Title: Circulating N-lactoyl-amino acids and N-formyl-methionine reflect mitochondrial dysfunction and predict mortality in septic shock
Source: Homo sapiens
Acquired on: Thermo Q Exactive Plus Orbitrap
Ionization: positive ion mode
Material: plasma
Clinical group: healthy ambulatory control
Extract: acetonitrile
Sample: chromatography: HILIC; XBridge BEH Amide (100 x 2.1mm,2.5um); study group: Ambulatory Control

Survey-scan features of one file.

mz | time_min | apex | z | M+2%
242.908 | 7.96 | 7.2e4 | - | -
202.886 | 7.96 | 5.4e4 | - | -
87.046 | 7.96 | 4.6e4 | - | -
487.950 | 7.96 | 4.2e4 | - | -
172.108 | 7.96 | 4.1e4 | - | -
74.097 | 7.98 | 7.9e5 | - | -
117.074 | 7.98 | 1.8e5 | - | -
174.124 | 7.98 | 1.6e5 | - | -
141.114 | 7.98 | 6.3e4 | - | -
127.098 | 8.00 | 3.9e5 | - | -
158.093 | 8.00 | 3.6e5 | - | -
211.117 | 8.00 | 9.9e4 | - | -
233.098 | 8.00 | 5.1e4 | - | -
70.065 | 8.02 | 5.0e5 | - | -
98.071 | 8.02 | 8.0e4 | - | -
219.083 | 8.05 | 7.1e5 | 1 | -
205.155 | 8.05 | 6.7e5 | 1 | -
118.123 | 8.05 | 3.2e5 | - | -
145.108 | 8.05 | 2.1e5 | - | -
157.108 | 8.05 | 1.7e5 | - | -
235.057 | 8.05 | 1.4e5 | - | -
179.090 | 8.05 | 9.4e4 | - | -
241.065 | 8.05 | 9.3e4 | - | -
253.096 | 8.05 | 8.9e4 | - | -
491.169 | 8.05 | 8.7e4 | - | -
146.093 | 8.05 | 8.3e4 | - | -
520.121 | 8.05 | 7.5e4 | - | -
217.053 | 8.05 | 6.3e4 | - | -
259.075 | 8.05 | 5.7e4 | - | -
513.151 | 8.05 | 5.4e4 | - | -
325.047 | 8.05 | 5.4e4 | - | -
363.246 | 8.05 | 5.3e4 | - | -
333.034 | 8.05 | 5.1e4 | - | -
511.174 | 8.05 | 5.0e4 | - | -
297.020 | 8.05 | 4.8e4 | - | -
131.094 | 8.05 | 4.1e4 | - | -
116.082 | 8.05 | 4.1e4 | - | -
564.085 | 8.05 | 3.8e4 | - | -
257.039 | 8.05 | 3.7e4 | - | -
89.107 | 8.05 | 3.7e4 | - | -
142.123 | 8.05 | 3.6e4 | - | -
301.086 | 8.05 | 3.6e4 | - | -
533.155 | 8.05 | 3.3e4 | - | -
355.013 | 8.05 | 3.2e4 | - | -
175.125 | 8.07 | 1.0e6 | - | -
349.230 | 8.07 | 7.7e5 | 1 | -
88.076 | 8.07 | 5.3e5 | - | -
213.075 | 8.07 | 3.3e5 | - | -
371.212 | 8.07 | 2.8e5 | 1 | -
112.087 | 8.07 | 2.4e5 | - | -
177.061 | 8.07 | 2.1e5 | - | -
175.198 | 8.07 | 1.7e5 | - | -
295.078 | 8.07 | 1.5e5 | - | -
393.194 | 8.07 | 1.0e5 | - | -
275.038 | 8.07 | 7.3e4 | - | -
489.191 | 8.07 | 6.4e4 | - | -
542.102 | 8.07 | 6.0e4 | - | -
128.082 | 8.07 | 5.7e4 | - | -
132.077 | 8.07 | 5.0e4 | - | -
351.172 | 8.07 | 4.6e4 | - | -
180.074 | 8.07 | 4.6e4 | - | -
535.134 | 8.07 | 3.3e4 | - | -
373.055 | 8.07 | 3.2e4 | - | -
75.055 | 8.09 | 5.1e5 | - | -
85.076 | 8.09 | 1.1e5 | - | -
87.079 | 8.09 | 7.6e4 | - | -
173.103 | 8.09 | 5.8e4 | - | -
138.053 | 8.09 | 3.7e4 | - | -
175.144 | 8.11 | 1.9e5 | - | -
175.091 | 8.11 | 1.4e5 | - | -
114.103 | 8.11 | 1.0e5 | - | -
127.098 | 8.13 | 8.8e5 | - | -
246.181 | 8.13 | 4.7e5 | 1 | -
252.134 | 8.13 | 3.2e5 | 1 | -
365.188 | 8.13 | 1.6e5 | - | -
157.108 | 8.13 | 1.5e5 | - | -
98.060 | 8.13 | 8.2e4 | - | -
387.170 | 8.13 | 5.7e4 | - | -
112.076 | 8.13 | 5.4e4 | - | -
493.118 | 8.13 | 3.9e4 | - | -
191.139 | 8.15 | 9.9e5 | 1 | -
158.093 | 8.15 | 8.7e5 | 1 | -
102.091 | 8.15 | 7.4e5 | - | -
129.102 | 8.15 | 7.0e5 | - | -
134.101 | 8.15 | 4.8e5 | - | -
147.106 | 8.15 | 2.2e5 | - | -
176.389 | 8.15 | 1.3e5 | - | -
146.980 | 8.15 | 1.3e5 | - | -
173.863 | 8.15 | 1.2e5 | - | -
97.076 | 8.15 | 1.0e5 | - | -
73.063 | 8.15 | 9.7e4 | - | -
375.138 | 8.15 | 9.2e4 | - | -
439.203 | 8.15 | 9.0e4 | - | -
463.161 | 8.15 | 8.2e4 | - | -
131.129 | 8.15 | 7.3e4 | - | -
147.122 | 8.15 | 7.3e4 | - | -
239.106 | 8.15 | 6.2e4 | - | -
87.046 | 8.15 | 4.7e4 | - | -
185.081 | 8.15 | 4.7e4 | - | -
321.224 | 8.15 | 4.6e4 | - | -
499.132 | 8.15 | 3.9e4 | - | -
117.068 | 8.15 | 3.8e4 | - | -
100.095 | 8.15 | 3.7e4 | - | -
495.096 | 8.15 | 3.3e4 | - | -
70.065 | 8.17 | 6.4e5 | 1 | -
359.164 | 8.17 | 3.9e5 | - | -
144.982 | 8.17 | 2.5e5 | - | -
155.079 | 8.17 | 2.5e5 | - | -
207.051 | 8.17 | 2.4e5 | - | -
183.110 | 8.17 | 2.0e5 | - | -
337.182 | 8.17 | 1.4e5 | - | -
116.107 | 8.17 | 1.3e5 | - | -
119.090 | 8.17 | 1.0e5 | - | -
327.009 | 8.17 | 8.9e4 | - | -
527.251 | 8.17 | 8.6e4 | - | -
536.078 | 8.17 | 8.4e4 | - | -
119.086 | 8.17 | 8.3e4 | - | -
477.150 | 8.17 | 7.8e4 | - | -
345.149 | 8.17 | 7.4e4 | - | -
147.052 | 8.17 | 7.3e4 | - | -
116.075 | 8.17 | 6.9e4 | - | -
143.118 | 8.17 | 6.0e4 | - | -
116.066 | 8.17 | 5.4e4 | - | -
118.075 | 8.17 | 4.8e4 | - | -
147.134 | 8.17 | 4.5e4 | - | -
214.130 | 8.17 | 4.3e4 | - | -
343.206 | 8.17 | 4.2e4 | - | -
435.159 | 8.17 | 3.7e4 | - | -
303.069 | 8.17 | 3.6e4 | - | -
279.102 | 8.17 | 3.5e4 | - | -
205.129 | 8.19 | 2.5e5 | - | -
175.195 | 8.19 | 1.8e5 | - | -
144.102 | 8.19 | 1.6e5 | - | -
101.107 | 8.19 | 1.2e5 | - | -
162.126 | 8.19 | 9.4e4 | - | -
479.123 | 8.19 | 8.4e4 | - | -
205.092 | 8.19 | 5.5e4 | - | -
225.207 | 8.19 | 4.3e4 | - | -
351.198 | 8.19 | 4.3e4 | - | -
99.092 | 8.21 | 4.8e5 | - | -
128.071 | 8.21 | 4.5e5 | 1 | 6
98.096 | 8.21 | 2.1e5 | - | -
85.065 | 8.21 | 1.2e5 | - | -
74.024 | 8.21 | 1.2e5 | - | -
175.087 | 8.21 | 1.0e5 | - | -
161.121 | 8.21 | 9.6e4 | - | -
279.203 | 8.21 | 8.6e4 | - | -
175.154 | 8.21 | 7.6e4 | - | -
82.065 | 8.21 | 5.5e4 | - | -
387.030 | 8.21 | 4.6e4 | - | -
290.269 | 8.21 | 4.6e4 | - | -
175.080 | 8.21 | 4.6e4 | - | -
409.012 | 8.21 | 4.3e4 | - | -
144.138 | 8.21 | 3.4e4 | - | -
483.167 | 8.21 | 3.3e4 | - | -
117.074 | 8.23 | 4.6e5 | - | -
185.069 | 8.23 | 3.6e5 | - | -
148.110 | 8.23 | 3.1e5 | - | -
289.053 | 8.23 | 3.0e5 | - | -
311.035 | 8.23 | 2.1e5 | - | -
293.218 | 8.23 | 2.0e5 | 1 | -
124.087 | 8.23 | 1.6e5 | - | -
492.114 | 8.23 | 1.3e5 | - | -
117.102 | 8.23 | 1.0e5 | - | -
315.200 | 8.23 | 1.0e5 | - | -
113.107 | 8.23 | 8.1e4 | - | -
173.862 | 8.23 | 7.9e4 | - | -
638.220 | 8.23 | 7.5e4 | 1 | -
485.144 | 8.23 | 7.0e4 | - | -
171.053 | 8.23 | 6.7e4 | - | -
367.031 | 8.23 | 6.2e4 | - | -
507.126 | 8.23 | 5.9e4 | - | -
135.102 | 8.23 | 5.4e4 | - | -
361.122 | 8.23 | 4.2e4 | - | -
267.072 | 8.23 | 4.0e4 | - | -
558.060 | 8.23 | 3.9e4 | - | -
315.069 | 8.23 | 3.8e4 | - | -
609.266 | 8.23 | 3.5e4 | - | -
527.131 | 8.23 | 3.4e4 | - | -
225.090 | 8.23 | 3.3e4 | - | -
175.112 | 8.25 | 7.4e5 | - | -
147.108 | 8.25 | 2.8e5 | - | -
179.128 | 8.25 | 2.5e5 | 2 | -
114.066 | 8.25 | 2.1e5 | - | -
357.249 | 8.25 | 1.8e5 | 1 | -
457.141 | 8.25 | 6.8e4 | - | -
154.061 | 8.25 | 6.5e4 | - | -
111.092 | 8.25 | 6.5e4 | - | -
147.055 | 8.25 | 5.0e4 | - | -
147.103 | 8.25 | 4.8e4 | - | -
131.084 | 8.25 | 4.4e4 | - | -
190.157 | 8.25 | 4.0e4 | - | -
345.049 | 8.25 | 3.8e4 | - | -
175.042 | 8.27 | 1.4e5 | - | -
260.197 | 8.27 | 1.3e5 | - | -
133.092 | 8.27 | 5.7e4 | - | -
247.043 | 8.27 | 4.5e4 | - | -
87.092 | 8.27 | 4.4e4 | - | -
231.069 | 8.29 | 9.6e4 | - | -
127.098 | 8.31 | 3.6e5 | - | -
